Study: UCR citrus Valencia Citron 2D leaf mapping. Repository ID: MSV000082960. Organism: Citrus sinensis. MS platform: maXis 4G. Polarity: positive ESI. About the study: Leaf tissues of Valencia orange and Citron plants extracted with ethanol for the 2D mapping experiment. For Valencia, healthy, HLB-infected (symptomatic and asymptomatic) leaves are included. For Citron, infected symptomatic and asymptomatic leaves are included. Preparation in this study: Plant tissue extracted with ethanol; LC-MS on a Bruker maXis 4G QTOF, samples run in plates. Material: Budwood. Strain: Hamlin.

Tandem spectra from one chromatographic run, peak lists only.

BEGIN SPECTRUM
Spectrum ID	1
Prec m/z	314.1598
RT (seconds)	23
m/z	Relative intensity
93.072	77
121.062	962
127.037	77
144.098	77
145.107	164
149.063	442
150.060	102
156.974	84
174.972	93
174.987	80
194.926	99
210.922	87
219.959	84
220.908	114
251.921	102
273.092	111
312.070	158
314.161	999
END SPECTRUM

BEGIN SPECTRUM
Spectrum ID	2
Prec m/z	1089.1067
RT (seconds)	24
m/z	Relative intensity
150.091	610
151.094	83
168.102	999
169.103	109
END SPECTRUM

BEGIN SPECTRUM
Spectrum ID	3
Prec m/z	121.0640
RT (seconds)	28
m/z	Relative intensity
78.984	71
92.057	68
93.067	101
115.104	55
121.065	999
END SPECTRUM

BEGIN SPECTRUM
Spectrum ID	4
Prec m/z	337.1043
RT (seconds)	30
m/z	Relative intensity
163.148	38
183.071	36
203.963	40
213.980	36
214.940	54
216.905	54
248.886	94
251.071	46
258.869	44
276.886	46
277.046	40
286.897	42
294.927	52
299.675	46
303.048	46
312.931	148
318.855	58
337.105	999
END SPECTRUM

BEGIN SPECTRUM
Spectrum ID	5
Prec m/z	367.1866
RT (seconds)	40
m/z	Relative intensity
159.070	64
160.075	193
217.016	48
287.024	46
291.040	50
296.924	54
302.892	44
314.889	50
317.019	52
319.208	54
322.098	94
323.130	72
323.875	38
326.875	36
347.008	42
365.059	46
365.132	137
367.188	999
END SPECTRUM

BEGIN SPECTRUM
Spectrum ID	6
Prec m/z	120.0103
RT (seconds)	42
m/z	Relative intensity
78.984	213
96.994	343
103.054	47
120.010	999
END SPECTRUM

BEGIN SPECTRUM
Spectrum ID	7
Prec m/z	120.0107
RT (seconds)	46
m/z	Relative intensity
78.984	130
84.958	49
96.993	124
120.009	999
END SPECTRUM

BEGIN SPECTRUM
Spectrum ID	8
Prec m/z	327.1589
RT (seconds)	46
m/z	Relative intensity
85.025	79
195.071	66
203.035	86
211.069	64
214.062	98
217.044	74
239.068	170
253.047	84
255.063	128
256.934	64
268.919	62
274.877	64
285.111	212
297.102	64
309.911	81
310.093	79
318.903	69
327.155	999
END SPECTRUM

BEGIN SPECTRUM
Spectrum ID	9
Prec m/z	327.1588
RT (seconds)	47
m/z	Relative intensity
98.062	399
135.040	399
209.956	312
211.080	711
213.053	312
239.075	886
241.059	649
241.939	312
259.098	961
263.910	350
271.064	312
271.091	999
271.924	425
272.094	300
287.848	350
297.112	375
307.884	325
311.785	350
END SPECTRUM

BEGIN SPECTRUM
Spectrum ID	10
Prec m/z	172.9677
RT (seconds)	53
m/z	Relative intensity
84.958	726
102.970	452
109.097	122
129.072	236
131.924	179
131.947	132
132.008	622
133.982	848
142.988	254
143.996	999
149.939	320
152.030	264
161.036	311
162.006	782
163.959	311
166.981	189
170.030	283
172.968	820
END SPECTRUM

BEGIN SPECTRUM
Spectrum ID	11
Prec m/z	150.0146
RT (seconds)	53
m/z	Relative intensity
84.961	215
86.994	119
99.002	101
127.007	142
128.020	220
131.951	119
132.004	270
150.014	999
END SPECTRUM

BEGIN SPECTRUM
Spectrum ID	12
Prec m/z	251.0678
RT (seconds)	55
m/z	Relative intensity
109.135	123
173.905	90
180.961	146
184.969	80
211.975	99
212.966	90
229.939	75
232.967	137
234.953	999
END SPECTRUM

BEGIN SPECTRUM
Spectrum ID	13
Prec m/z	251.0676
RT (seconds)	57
m/z	Relative intensity
140.915	82
156.973	99
166.091	82
175.034	108
176.932	78
189.007	143
201.008	91
208.963	125
210.988	173
211.953	177
212.025	121
213.009	78
216.938	333
226.925	112
229.079	91
234.950	770
237.004	87
251.070	999
END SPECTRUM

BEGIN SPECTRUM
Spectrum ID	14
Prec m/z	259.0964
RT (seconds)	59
m/z	Relative intensity
96.991	13
127.034	12
142.985	31
172.967	24
173.060	13
189.054	39
193.051	15
205.051	59
217.047	48
226.065	18
227.070	63
229.049	137
229.079	17
230.050	20
243.101	12
244.072	27
252.952	46
259.097	999
END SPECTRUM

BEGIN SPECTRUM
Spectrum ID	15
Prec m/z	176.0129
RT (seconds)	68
m/z	Relative intensity
114.086	218
119.083	125
124.967	218
125.006	999
132.002	374
134.014	218
134.975	239
143.024	333
147.048	603
152.949	229
152.995	229
156.939	312
156.963	156
158.001	270
158.961	281
159.023	187
170.963	343
173.986	322
END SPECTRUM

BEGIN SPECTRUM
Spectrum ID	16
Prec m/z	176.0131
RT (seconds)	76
m/z	Relative intensity
120.906	375
124.993	375
132.007	250
132.037	180
146.960	402
147.078	208
156.974	888
157.010	402
157.996	583
158.974	999
162.009	305
170.042	888
172.108	167
END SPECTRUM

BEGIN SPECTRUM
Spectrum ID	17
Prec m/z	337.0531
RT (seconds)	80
m/z	Relative intensity
105.030	15
145.029	18
177.001	13
196.930	23
203.019	14
229.074	13
235.921	21
292.865	11
293.885	17
309.159	14
312.924	23
315.887	15
319.037	14
320.038	24
329.090	15
331.378	13
332.929	14
337.054	999
END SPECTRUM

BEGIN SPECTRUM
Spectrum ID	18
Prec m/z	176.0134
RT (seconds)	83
m/z	Relative intensity
112.991	563
116.932	254
125.012	727
133.921	418
137.080	345
137.983	490
142.055	345
145.035	581
148.029	436
149.059	472
152.956	363
156.959	999
158.071	345
158.970	690
END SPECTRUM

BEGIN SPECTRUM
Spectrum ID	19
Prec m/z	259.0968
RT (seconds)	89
m/z	Relative intensity
173.056	26
174.982	24
188.096	45
189.056	111
193.062	29
201.054	46
202.024	28
203.032	42
205.049	184
217.053	26
217.086	36
227.073	114
229.049	239
234.951	34
243.063	39
246.728	31
252.942	24
259.097	999
END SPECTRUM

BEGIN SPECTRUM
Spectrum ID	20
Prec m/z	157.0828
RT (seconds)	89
m/z	Relative intensity
104.999	25
106.993	118
115.958	43
125.002	310
126.840	99
132.033	75
133.978	149
134.999	59
139.110	88
142.985	337
143.983	81
157.083	999
END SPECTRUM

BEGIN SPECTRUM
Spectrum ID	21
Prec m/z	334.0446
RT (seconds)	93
m/z	Relative intensity
105.033	999
106.035	247
124.119	46
138.970	34
143.103	36
149.057	186
197.018	54
212.971	53
215.019	102
262.034	31
264.080	31
267.000	87
279.064	47
294.926	37
297.062	238
298.062	38
316.984	32
334.045	32
END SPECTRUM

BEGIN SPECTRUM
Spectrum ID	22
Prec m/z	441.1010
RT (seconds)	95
m/z	Relative intensity
105.032	159
147.051	130
167.079	167
177.051	155
211.095	139
216.991	114
237.031	102
266.036	114
293.055	98
341.882	102
355.955	98
383.093	102
394.008	118
406.951	102
409.121	130
413.035	114
439.089	102
441.103	999
END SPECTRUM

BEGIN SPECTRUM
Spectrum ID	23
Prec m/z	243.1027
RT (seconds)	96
m/z	Relative intensity
128.991	118
131.050	94
142.077	121
161.063	141
187.042	145
189.056	184
189.132	110
190.057	125
194.067	118
213.055	149
213.923	129
215.078	98
217.024	106
227.083	98
229.921	121
230.078	137
235.028	98
243.104	999
END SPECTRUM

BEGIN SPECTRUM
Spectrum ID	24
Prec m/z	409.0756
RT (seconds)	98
m/z	Relative intensity
145.026	77
149.066	68
170.065	95
177.054	325
178.057	91
199.036	180
200.038	79
232.970	66
233.027	261
278.079	68
311.068	66
325.091	60
334.863	62
347.928	93
358.062	58
383.046	75
407.361	110
409.078	999
END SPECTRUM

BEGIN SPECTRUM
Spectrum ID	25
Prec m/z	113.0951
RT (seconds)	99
m/z	Relative intensity
85.099	47
90.947	30
95.083	251
96.087	42
101.010	35
107.012	82
108.959	23
113.096	999
END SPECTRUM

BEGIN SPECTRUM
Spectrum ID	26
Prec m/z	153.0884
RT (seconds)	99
m/z	Relative intensity
113.964	58
123.030	66
142.985	52
153.087	999
END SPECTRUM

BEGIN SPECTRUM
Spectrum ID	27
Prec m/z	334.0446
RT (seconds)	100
m/z	Relative intensity
105.032	999
106.036	161
149.059	202
150.063	49
153.127	88
171.139	301
172.143	40
237.011	46
257.047	40
267.010	56
269.190	46
293.900	50
297.058	340
309.017	59
315.061	43
325.031	46
332.102	42
334.043	43
END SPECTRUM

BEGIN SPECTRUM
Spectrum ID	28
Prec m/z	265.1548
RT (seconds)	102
m/z	Relative intensity
119.049	89
145.027	506
149.062	60
150.995	63
177.054	999
178.056	139
195.007	92
223.077	79
230.007	60
239.030	70
247.932	54
248.121	79
248.989	107
249.029	57
250.034	73
255.102	47
263.052	89
265.158	613
END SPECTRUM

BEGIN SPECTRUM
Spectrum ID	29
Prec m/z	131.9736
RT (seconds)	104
m/z	Relative intensity
90.944	262
100.020	225
105.069	237
108.988	250
111.021	287
113.960	549
122.021	237
131.973	999
END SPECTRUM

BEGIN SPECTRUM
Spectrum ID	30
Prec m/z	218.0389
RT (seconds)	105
m/z	Relative intensity
98.974	105
105.032	999
106.035	144
131.155	54
132.979	115
134.998	61
137.052	67
150.989	54
158.994	121
161.009	78
166.000	45
168.998	79
177.006	96
181.045	63
182.046	47
188.974	76
193.000	126
211.012	54
END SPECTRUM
